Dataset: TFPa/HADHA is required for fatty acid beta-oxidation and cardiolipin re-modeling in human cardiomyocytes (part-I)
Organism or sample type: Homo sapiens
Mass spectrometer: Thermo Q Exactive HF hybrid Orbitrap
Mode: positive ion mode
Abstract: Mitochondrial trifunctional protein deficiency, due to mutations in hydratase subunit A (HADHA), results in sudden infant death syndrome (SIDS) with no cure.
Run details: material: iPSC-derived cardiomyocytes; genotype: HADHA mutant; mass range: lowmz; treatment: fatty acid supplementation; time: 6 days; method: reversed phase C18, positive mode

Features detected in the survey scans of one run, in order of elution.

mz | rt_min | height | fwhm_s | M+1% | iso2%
935.882 | 11.10 | 5.6e5 | 4 | - | -
220.202 | 11.10 | 2.5e5 | 4 | - | -
213.197 | 11.10 | 1.9e5 | 4 | - | -
922.879 | 11.11 | 1.4e6 | 5 | 83 | 27
144.175 | 11.11 | 9.0e5 | 124 | - | -
214.105 | 11.11 | 4.2e5 | 18 | - | -
947.881 | 11.11 | 3.5e5 | 5 | - | -
226.204 | 11.12 | 1.3e6 | 4 | 21 | -
219.700 | 11.12 | 1.1e6 | 4 | - | -
960.895 | 11.12 | 8.8e5 | 6 | 56 | -
934.876 | 11.12 | 8.3e5 | 6 | - | -
226.455 | 11.12 | 7.8e5 | 4 | - | -
226.211 | 11.12 | 7.4e5 | 4 | - | -
219.951 | 11.12 | 6.5e5 | 4 | - | -
219.707 | 11.12 | 6.4e5 | 4 | - | -
579.534 | 11.12 | 6.0e5 | 4 | 51 | -
577.519 | 11.12 | 5.9e5 | 3 | - | -
937.897 | 11.12 | 4.9e5 | 5 | - | -
226.462 | 11.12 | 4.8e5 | 3 | - | -
920.861 | 11.12 | 4.6e5 | 5 | - | -
603.535 | 11.12 | 3.8e5 | 3 | 30 | -
606.554 | 11.12 | 3.8e5 | 3 | - | -
219.958 | 11.12 | 3.7e5 | 5 | - | -
926.765 | 11.12 | 3.6e5 | 2 | - | -
247.167 | 11.12 | 3.5e5 | 5 | - | -
941.731 | 11.12 | 2.8e5 | 3 | - | -
977.775 | 11.12 | 2.5e5 | 4 | - | -
232.959 | 11.12 | 2.3e5 | 3 | - | -
1000.927 | 11.13 | 1.8e6 | 3 | 69 | 25
1014.942 | 11.13 | 6.7e5 | 12 | 81 | -
886.822 | 11.13 | 6.6e5 | 10 | - | -
905.731 | 11.13 | 5.0e5 | 3 | - | -
951.905 | 11.13 | 4.6e5 | 2 | - | -
946.876 | 11.13 | 4.4e5 | 5 | - | -
283.274 | 11.13 | 4.4e5 | 49 | - | -
232.708 | 11.13 | 3.9e5 | 3 | - | -
968.749 | 11.13 | 3.2e5 | 5 | - | -
212.074 | 11.15 | 4.5e5 | 47 | - | -
214.147 | 11.15 | 1.9e5 | 5 | - | -
135.084 | 11.15 | 5.4e5 | 5 | - | -
214.109 | 11.15 | 3.4e5 | 5 | - | -
860.806 | 11.16 | 1.2e6 | 6 | 45 | -
834.791 | 11.16 | 1.1e6 | 4 | 46 | -
925.762 | 11.16 | 7.8e5 | 6 | - | -
967.745 | 11.16 | 5.5e5 | 4 | - | -
887.825 | 11.16 | 3.8e5 | 3 | - | -
912.795 | 11.16 | 3.7e5 | 4 | - | -
951.775 | 11.16 | 3.0e5 | 5 | - | -
994.767 | 11.16 | 2.8e5 | 4 | - | -
1059.913 | 11.16 | 2.3e5 | 3 | - | -
190.050 | 11.16 | 2.2e5 | 4 | - | -
927.767 | 11.16 | 2.0e5 | 7 | - | -
578.523 | 11.16 | 2.0e5 | 5 | - | -
969.748 | 11.16 | 2.0e5 | 6 | - | -
195.186 | 11.16 | 1.9e5 | 3 | - | -
987.912 | 11.17 | 1.6e5 | 3 | - | -
752.749 | 11.18 | 4.7e5 | 5 | 57 | -
938.854 | 11.18 | 4.1e5 | 3 | 64 | -
839.746 | 11.18 | 2.9e5 | 3 | 61 | -
865.761 | 11.18 | 2.7e5 | 3 | 69 | -
1058.910 | 11.18 | 2.4e5 | 6 | - | -
663.454 | 11.18 | 2.2e5 | 5 | - | -
130.153 | 11.18 | 2.1e5 | 4 | - | -
158.154 | 11.19 | 2.2e5 | 3 | - | -
432.238 | 11.19 | 1.9e5 | 3 | - | -
891.777 | 11.19 | 1.8e5 | 4 | - | -
214.031 | 11.20 | 1.9e5 | 19 | - | -
210.312 | 11.20 | 1.7e5 | 10 | - | -
369.352 | 11.22 | 1.6e6 | 5 | 31 | -
727.636 | 11.22 | 9.3e5 | 4 | 55 | -
279.174 | 11.22 | 2.0e5 | 5 | - | -
367.267 | 11.23 | 1.7e6 | 174 | - | -
988.838 | 11.23 | 9.3e5 | 6 | 34 | -
167.034 | 11.23 | 7.3e5 | 26 | - | -
121.028 | 11.23 | 3.5e5 | 16 | - | -
963.825 | 11.23 | 8.9e5 | 6 | 22 | -
577.519 | 11.23 | 2.3e5 | 4 | - | -
265.144 | 11.24 | 4.0e5 | 45 | - | -
304.209 | 11.24 | 2.9e5 | 3 | - | -
987.835 | 11.25 | 1.3e6 | 6 | - | -
132.138 | 11.25 | 1.0e6 | 139 | - | -
1040.957 | 11.25 | 6.1e5 | 5 | 88 | 36
135.084 | 11.25 | 5.3e5 | 8 | - | -
932.901 | 11.25 | 3.8e5 | 5 | 87 | 37
977.793 | 11.25 | 2.4e5 | 5 | 79 | -
371.315 | 11.25 | 1.9e5 | 4 | - | -
1013.929 | 11.25 | 1.9e5 | 3 | - | -
841.762 | 11.25 | 1.8e6 | 5 | 58 | -
984.886 | 11.25 | 1.8e6 | 5 | 31 | -
810.791 | 11.25 | 1.7e6 | 4 | 66 | 18
563.540 | 11.25 | 1.6e6 | 5 | 42 | 10
867.777 | 11.25 | 1.5e6 | 6 | 64 | 19
537.524 | 11.25 | 1.3e6 | 5 | 36 | -
1026.943 | 11.25 | 1.2e6 | 5 | 72 | 33
906.884 | 11.25 | 7.7e5 | 4 | 60 | 23
589.555 | 11.25 | 6.9e5 | 4 | 27 | -
815.746 | 11.25 | 6.4e5 | 5 | 70 | 11
888.837 | 11.25 | 5.3e5 | 13 | 84 | 46
1052.958 | 11.25 | 4.2e5 | 6 | 73 | -
819.780 | 11.25 | 3.4e5 | 3 | 59 | -
920.900 | 11.25 | 3.4e5 | 5 | - | -
368.270 | 11.25 | 3.3e5 | 12 | - | -
921.903 | 11.25 | 3.3e5 | 3 | - | -
748.695 | 11.25 | 2.7e5 | 3 | - | -
480.396 | 11.25 | 2.6e5 | 8 | - | -
1066.973 | 11.25 | 2.5e5 | 6 | 62 | -
946.916 | 11.25 | 2.5e5 | 5 | 74 | -
881.872 | 11.25 | 2.4e5 | 2 | - | -
880.869 | 11.25 | 2.4e5 | 4 | - | -
845.795 | 11.25 | 1.8e5 | 3 | 48 | -
214.070 | 11.26 | 2.4e5 | 10 | - | -
894.884 | 11.26 | 1.7e5 | 4 | 41 | -
213.231 | 11.27 | 2.5e5 | 4 | - | -
132.166 | 11.27 | 2.1e5 | 4 | - | -
214.953 | 11.28 | 2.3e5 | 4 | - | -
1008.895 | 11.28 | 1.0e6 | 12 | 81 | 40
892.830 | 11.28 | 4.3e5 | 9 | 74 | 31
918.848 | 11.28 | 3.9e5 | 6 | 89 | -
843.769 | 11.28 | 3.6e5 | 5 | - | -
149.016 | 11.29 | 2.5e5 | 7 | - | -
166.097 | 11.29 | 2.1e5 | 7 | - | -
939.855 | 11.29 | 2.0e5 | 4 | - | -
866.817 | 11.29 | 1.9e5 | 4 | 68 | -
1012.924 | 11.29 | 1.9e5 | 7 | - | -
152.047 | 11.29 | 1.7e5 | 3 | - | -
217.970 | 11.30 | 1.7e5 | 11 | - | -
913.841 | 11.30 | 4.3e5 | 6 | - | -
891.777 | 11.30 | 2.2e5 | 3 | - | -
450.358 | 11.30 | 1.8e5 | 10 | - | -
923.802 | 11.30 | 1.6e5 | 5 | - | -
944.863 | 11.30 | 1.6e5 | 7 | - | -
279.141 | 11.31 | 4.1e5 | 27 | - | -
436.342 | 11.31 | 2.8e5 | 18 | - | -
350.254 | 11.31 | 2.3e5 | 8 | - | -
226.217 | 11.31 | 2.1e5 | 10 | - | -
206.894 | 11.32 | 1.9e5 | 3 | - | -
352.248 | 11.33 | 1.2e6 | 27 | - | -
917.793 | 11.33 | 3.3e5 | 6 | 62 | -
227.206 | 11.33 | 2.3e5 | 9 | - | -
277.910 | 11.33 | 1.9e5 | 6 | - | -
137.071 | 11.33 | 1.6e5 | 2 | - | -
279.177 | 11.33 | 3.8e5 | 26 | - | -
464.373 | 11.33 | 3.8e5 | 25 | - | -
382.286 | 11.33 | 1.7e5 | 6 | - | -
142.004 | 11.35 | 2.4e5 | 10 | - | -
256.820 | 11.35 | 2.1e5 | 10 | - | -
239.225 | 11.35 | 2.1e5 | 12 | - | -
1034.911 | 11.36 | 4.2e5 | 7 | 90 | -
224.201 | 11.36 | 2.1e5 | 7 | - | -
493.408 | 11.36 | 4.8e5 | 26 | - | -
766.765 | 11.36 | 4.2e5 | 6 | 46 | -
325.220 | 11.36 | 2.3e5 | 17 | - | -
214.109 | 11.36 | 2.3e5 | 7 | - | -
236.073 | 11.37 | 8.7e5 | 22 | - | -
323.196 | 11.37 | 6.4e5 | 19 | 23 | -
1013.851 | 11.37 | 3.9e5 | 9 | 92 | -
579.293 | 11.37 | 3.5e5 | 8 | 40 | -
1039.865 | 11.37 | 2.5e5 | 5 | - | -
429.240 | 11.37 | 2.2e5 | 4 | - | -
206.894 | 11.37 | 2.1e5 | 5 | - | -
771.719 | 11.37 | 1.6e5 | 2 | - | -
226.951 | 11.38 | 5.3e5 | 24 | - | -
353.252 | 11.38 | 2.7e5 | 25 | - | -
130.153 | 11.38 | 2.5e5 | 2 | - | -
919.808 | 11.39 | 7.4e5 | 4 | 55 | 18
317.115 | 11.39 | 5.2e5 | 11 | 22 | -
1040.870 | 11.39 | 2.7e5 | 3 | - | -
691.418 | 11.39 | 1.9e5 | 7 | - | -
158.964 | 11.39 | 1.7e5 | 5 | - | -
537.394 | 11.39 | 1.7e5 | 7 | - | -
216.923 | 11.40 | 5.9e5 | 24 | - | -
218.920 | 11.40 | 2.3e5 | 10 | - | -
371.240 | 11.40 | 2.2e5 | 6 | - | -
435.322 | 11.41 | 3.8e5 | 11 | 28 | -
254.824 | 11.41 | 1.8e5 | 7 | - | -
914.854 | 11.41 | 7.7e5 | 6 | 74 | 29
893.792 | 11.41 | 3.9e5 | 4 | 61 | -
941.871 | 11.41 | 1.7e5 | 8 | - | -
225.209 | 11.42 | 6.8e5 | 25 | - | -
214.034 | 11.42 | 1.9e5 | 5 | - | -
130.165 | 11.43 | 3.4e5 | 11 | - | -
213.191 | 11.43 | 3.3e5 | 15 | - | -
214.067 | 11.43 | 1.9e5 | 3 | - | -
210.058 | 11.43 | 2.4e5 | 16 | - | -
131.156 | 11.43 | 2.0e5 | 22 | - | -
963.835 | 11.44 | 1.3e6 | 6 | 76 | 24
381.283 | 11.44 | 8.1e5 | 27 | - | -
1016.957 | 11.44 | 5.9e5 | 5 | 73 | 49
1028.958 | 11.44 | 4.0e5 | 5 | 71 | -
124.087 | 11.44 | 3.4e5 | 29 | - | -
940.870 | 11.44 | 2.0e5 | 4 | - | -
976.926 | 11.45 | 1.6e6 | 5 | 66 | 20
885.788 | 11.45 | 1.5e6 | 5 | 57 | 19
1002.942 | 11.45 | 1.0e6 | 5 | 80 | 35
990.942 | 11.45 | 8.5e5 | 6 | 79 | -
950.911 | 11.45 | 7.7e5 | 5 | 57 | -
964.925 | 11.45 | 5.2e5 | 5 | - | -
883.842 | 11.45 | 4.2e5 | 4 | - | -
210.084 | 11.45 | 3.2e5 | 6 | - | -
927.778 | 11.45 | 2.9e5 | 4 | - | -
988.924 | 11.45 | 2.6e5 | 2 | - | -
953.793 | 11.45 | 2.5e5 | 5 | 73 | -
963.914 | 11.45 | 2.4e5 | 2 | - | -
1042.973 | 11.45 | 2.1e5 | 5 | 98 | -
974.909 | 11.45 | 1.8e5 | 2 | - | -
969.762 | 11.45 | 1.7e5 | 5 | 50 | -
996.781 | 11.45 | 1.6e5 | 3 | - | -
210.312 | 11.46 | 1.7e5 | 6 | - | -
135.084 | 11.46 | 5.5e5 | 15 | - | -
214.071 | 11.46 | 3.0e5 | 13 | - | -
213.231 | 11.47 | 2.9e5 | 3 | - | -
962.907 | 11.47 | 2.9e5 | 5 | - | -
214.954 | 11.47 | 2.7e5 | 4 | - | -
952.917 | 11.47 | 2.0e5 | 3 | - | -
965.928 | 11.48 | 2.4e5 | 5 | 35 | -
992.948 | 11.48 | 2.1e5 | 5 | - | -
214.148 | 11.48 | 2.0e5 | 11 | - | -
948.893 | 11.49 | 1.8e5 | 4 | 42 | -
214.112 | 11.50 | 2.2e5 | 3 | - | -
889.840 | 11.51 | 2.6e5 | 4 | - | -
338.233 | 11.51 | 6.1e5 | 25 | 25 | -
989.851 | 11.51 | 4.0e5 | 6 | 78 | -
130.153 | 11.51 | 2.7e5 | 5 | - | -
893.793 | 11.51 | 1.6e5 | 3 | - | -
279.145 | 11.52 | 4.5e5 | 27 | - | -
217.967 | 11.52 | 2.0e5 | 4 | - | -
210.315 | 11.52 | 1.7e5 | 6 | - | -
254.824 | 11.53 | 2.3e5 | 2 | - | -
256.821 | 11.53 | 2.0e5 | 2 | - | -
301.194 | 11.54 | 2.2e5 | 19 | - | -
142.996 | 11.54 | 2.0e5 | 6 | - | -
196.159 | 11.54 | 1.8e5 | 7 | - | -
1015.867 | 11.54 | 2.4e5 | 3 | - | -
206.894 | 11.54 | 1.7e5 | 3 | - | -
211.193 | 11.55 | 8.2e5 | 26 | - | -
780.781 | 11.55 | 6.3e5 | 4 | 41 | -
862.822 | 11.55 | 5.6e5 | 4 | - | -
888.838 | 11.55 | 4.4e5 | 5 | - | -
836.806 | 11.55 | 2.7e5 | 4 | 51 | -
338.342 | 11.56 | 3.2e5 | 10 | - | -
214.953 | 11.56 | 2.0e5 | 3 | - | -
214.074 | 11.57 | 5.8e5 | 22 | - | -
1012.918 | 11.57 | 3.5e5 | 7 | - | -
142.004 | 11.57 | 3.0e5 | 9 | - | -
213.231 | 11.57 | 2.0e5 | 3 | - | -
1010.911 | 11.58 | 1.3e6 | 7 | - | -
188.055 | 11.58 | 7.9e5 | 31 | - | -
201.164 | 11.58 | 6.7e5 | 5 | - | -
369.481 | 11.58 | 6.4e5 | 2 | - | -
299.273 | 11.58 | 5.7e5 | 6 | - | -
369.403 | 11.58 | 4.0e5 | 3 | - | -
709.677 | 11.58 | 2.9e5 | 2 | - | -
984.895 | 11.59 | 2.0e6 | 9 | 65 | -
367.410 | 11.59 | 8.8e5 | 3 | - | -
447.347 | 11.59 | 7.1e5 | 6 | - | -
159.117 | 11.59 | 5.8e5 | 4 | - | -
187.148 | 11.59 | 3.8e5 | 6 | - | -
372.320 | 11.59 | 2.2e5 | 3 | - | -
136.120 | 11.59 | 2.0e5 | 3 | - | -
752.724 | 11.59 | 6.2e5 | 6 | - | -
1011.914 | 11.60 | 9.0e5 | 6 | - | -
809.794 | 11.60 | 2.5e5 | 7 | - | -
287.273 | 11.61 | 2.1e6 | 5 | 13 | -
259.242 | 11.61 | 2.0e6 | 4 | 20 | -
181.176 | 11.61 | 1.8e6 | 5 | 15 | -
217.195 | 11.61 | 1.6e6 | 4 | - | -
181.421 | 11.61 | 1.5e6 | 5 | - | -
285.257 | 11.61 | 1.3e6 | 5 | - | -
205.195 | 11.61 | 1.2e6 | 5 | - | -
360.829 | 11.61 | 1.1e6 | 5 | - | -
378.177 | 11.61 | 1.1e6 | 4 | - | -
301.289 | 11.61 | 1.0e6 | 5 | - | -
245.226 | 11.61 | 9.9e5 | 5 | - | -
181.427 | 11.61 | 9.6e5 | 5 | - | -
163.148 | 11.61 | 9.4e5 | 2 | - | -
271.242 | 11.61 | 8.1e5 | 2 | - | -
145.101 | 11.61 | 8.0e5 | 2 | - | -
367.401 | 11.61 | 7.9e5 | 3 | - | -
176.151 | 11.61 | 7.0e5 | 3 | - | -
737.695 | 11.61 | 6.9e5 | 3 | - | -
131.085 | 11.61 | 6.4e5 | 4 | - | -
241.195 | 11.61 | 5.9e5 | 5 | - | -
121.101 | 11.61 | 5.5e5 | 2 | - | -
165.164 | 11.61 | 5.4e5 | 2 | - | -
367.336 | 11.61 | 5.3e5 | 3 | - | -
261.258 | 11.61 | 5.3e5 | 5 | - | -
371.305 | 11.61 | 5.2e5 | 4 | - | -
179.179 | 11.61 | 4.8e5 | 5 | - | -
908.899 | 11.61 | 4.3e5 | 4 | - | -
249.258 | 11.61 | 3.1e5 | 4 | - | -
231.211 | 11.61 | 2.6e5 | 3 | - | -
205.092 | 11.61 | 2.0e5 | 3 | - | -
125.736 | 11.61 | 1.8e5 | 3 | - | -
203.179 | 11.61 | 2.2e6 | 4 | - | -
189.164 | 11.61 | 1.8e6 | 4 | - | -
219.211 | 11.61 | 1.7e6 | 4 | 17 | -
229.195 | 11.61 | 1.6e6 | 4 | - | -
233.226 | 11.61 | 1.6e6 | 5 | - | -
273.258 | 11.61 | 1.3e6 | 5 | - | -
215.179 | 11.61 | 1.2e6 | 4 | - | -
313.289 | 11.61 | 1.2e6 | 5 | - | -
247.242 | 11.61 | 1.1e6 | 4 | 29 | -
193.195 | 11.61 | 8.6e5 | 2 | - | -
751.708 | 11.61 | 8.1e5 | 5 | - | -
746.630 | 11.61 | 6.4e5 | 3 | - | -
935.918 | 11.61 | 2.7e5 | 5 | - | -
151.148 | 11.61 | 2.6e5 | 5 | - | -
753.732 | 11.61 | 2.3e5 | 6 | - | -
133.101 | 11.62 | 9.3e5 | 5 | - | -
780.756 | 11.62 | 2.4e5 | 3 | - | -
794.775 | 11.63 | 8.9e5 | 6 | 59 | -
732.661 | 11.63 | 6.5e5 | 4 | - | -
181.673 | 11.63 | 4.3e5 | 4 | - | -
1037.930 | 11.63 | 2.9e5 | 6 | - | -
565.555 | 11.63 | 1.7e6 | 3 | 33 | -
890.853 | 11.63 | 1.6e6 | 4 | 60 | -
591.571 | 11.63 | 1.2e6 | 5 | 47 | -
1079.025 | 11.63 | 1.0e6 | 5 | - | -
745.626 | 11.63 | 7.3e5 | 6 | - | -
808.789 | 11.63 | 7.2e5 | 3 | - | -
125.107 | 11.64 | 6.0e5 | 3 | - | -
304.213 | 11.64 | 5.0e5 | 5 | - | -
158.023 | 11.64 | 2.5e5 | 5 | - | -
214.101 | 11.65 | 1.1e6 | 6 | - | -
1036.925 | 11.65 | 4.4e5 | 6 | - | -
940.869 | 11.66 | 3.2e5 | 3 | 65 | -
869.793 | 11.66 | 7.7e5 | 2 | 48 | 12
914.852 | 11.66 | 3.0e5 | 4 | - | -
776.727 | 11.66 | 2.8e5 | 1 | - | -
843.777 | 11.66 | 2.6e5 | 3 | - | -
916.867 | 11.67 | 4.1e5 | 2 | - | -
895.807 | 11.67 | 2.1e5 | 3 | - | -
1062.942 | 11.68 | 2.1e5 | 3 | - | -
194.118 | 11.68 | 1.8e5 | 4 | - | -
135.084 | 11.68 | 6.3e5 | 13 | - | -
213.229 | 11.68 | 2.1e5 | 3 | - | -
200.192 | 11.68 | 1.6e5 | 3 | - | -
158.964 | 11.69 | 1.8e5 | 3 | - | -
138.091 | 11.70 | 2.2e5 | 10 | - | -
196.865 | 11.71 | 1.8e5 | 2 | - | -
218.920 | 11.71 | 2.3e5 | 6 | - | -
164.920 | 11.71 | 1.7e5 | 2 | - | -
226.951 | 11.72 | 4.9e5 | 10 | - | -
149.030 | 11.72 | 2.8e5 | 6 | - | -
124.087 | 11.72 | 2.8e5 | 6 | - | -
214.063 | 11.72 | 1.6e5 | 6 | - | -
216.923 | 11.74 | 5.8e5 | 20 | - | -
317.115 | 11.74 | 5.1e5 | 16 | - | -
214.034 | 11.74 | 2.2e5 | 8 | - | -
691.418 | 11.74 | 1.9e5 | 3 | - | -
921.824 | 11.75 | 2.6e5 | 3 | - | -
450.358 | 11.75 | 2.4e5 | 4 | - | -
324.217 | 11.76 | 1.2e6 | 25 | - | -
916.869 | 11.76 | 6.3e5 | 4 | 50 | 27
383.367 | 11.76 | 6.1e5 | 3 | 26 | -
794.798 | 11.76 | 6.0e5 | 3 | 56 | -
942.885 | 11.76 | 5.0e5 | 4 | 81 | -
432.238 | 11.76 | 3.3e5 | 5 | - | -
210.084 | 11.76 | 3.2e5 | 6 | - | -
922.828 | 11.76 | 2.6e5 | 3 | - | -
192.074 | 11.76 | 2.5e5 | 7 | - | -
947.839 | 11.76 | 2.2e5 | 4 | - | -
502.316 | 11.76 | 2.1e5 | 6 | - | -
130.154 | 11.76 | 2.1e5 | 3 | - | -
1018.971 | 11.76 | 1.9e5 | 2 | - | -
206.894 | 11.76 | 1.9e5 | 6 | - | -
196.159 | 11.76 | 1.7e5 | 6 | - | -
130.161 | 11.76 | 6.9e5 | 4 | - | -
991.866 | 11.76 | 5.9e5 | 5 | 73 | 28
967.856 | 11.76 | 2.7e5 | 4 | - | -
1056.988 | 11.76 | 2.5e5 | 5 | 74 | -
738.713 | 11.76 | 1.6e5 | 3 | - | -
213.232 | 11.77 | 2.1e5 | 9 | - | -
325.220 | 11.78 | 2.7e5 | 15 | - | -
130.153 | 11.78 | 2.7e5 | 10 | - | -
195.186 | 11.78 | 1.6e5 | 4 | - | -
142.996 | 11.78 | 1.6e5 | 6 | - | -
214.070 | 11.79 | 2.2e5 | 3 | - | -
152.047 | 11.79 | 1.9e5 | 3 | - | -
214.149 | 11.79 | 1.7e5 | 5 | - | -
986.910 | 11.79 | 2.2e6 | 5 | 76 | 25
965.851 | 11.79 | 1.0e6 | 5 | 72 | -
132.138 | 11.79 | 1.0e6 | 21 | - | -
939.835 | 11.79 | 9.2e5 | 4 | 51 | 21
1012.926 | 11.79 | 6.9e5 | 8 | 70 | 28
1030.974 | 11.79 | 4.8e5 | 5 | 67 | -
1044.988 | 11.79 | 2.7e5 | 3 | - | -
978.941 | 11.79 | 2.2e5 | 3 | 75 | -
1071.002 | 11.79 | 2.1e5 | 2 | - | -
1019.977 | 11.79 | 1.8e5 | 3 | - | -
908.864 | 11.80 | 1.7e6 | 4 | 64 | 22
1004.957 | 11.80 | 4.4e5 | 4 | 56 | 33
913.819 | 11.80 | 3.5e5 | 4 | 73 | -
129.102 | 11.81 | 6.8e5 | 28 | - | -
226.217 | 11.82 | 2.0e5 | 6 | - | -
130.153 | 11.83 | 2.6e5 | 3 | - | -
537.394 | 11.83 | 1.6e5 | 7 | - | -
808.812 | 11.86 | 8.6e5 | 4 | - | -
1039.944 | 11.86 | 4.0e5 | 6 | 34 | -
1038.941 | 11.86 | 3.6e5 | 6 | - | -
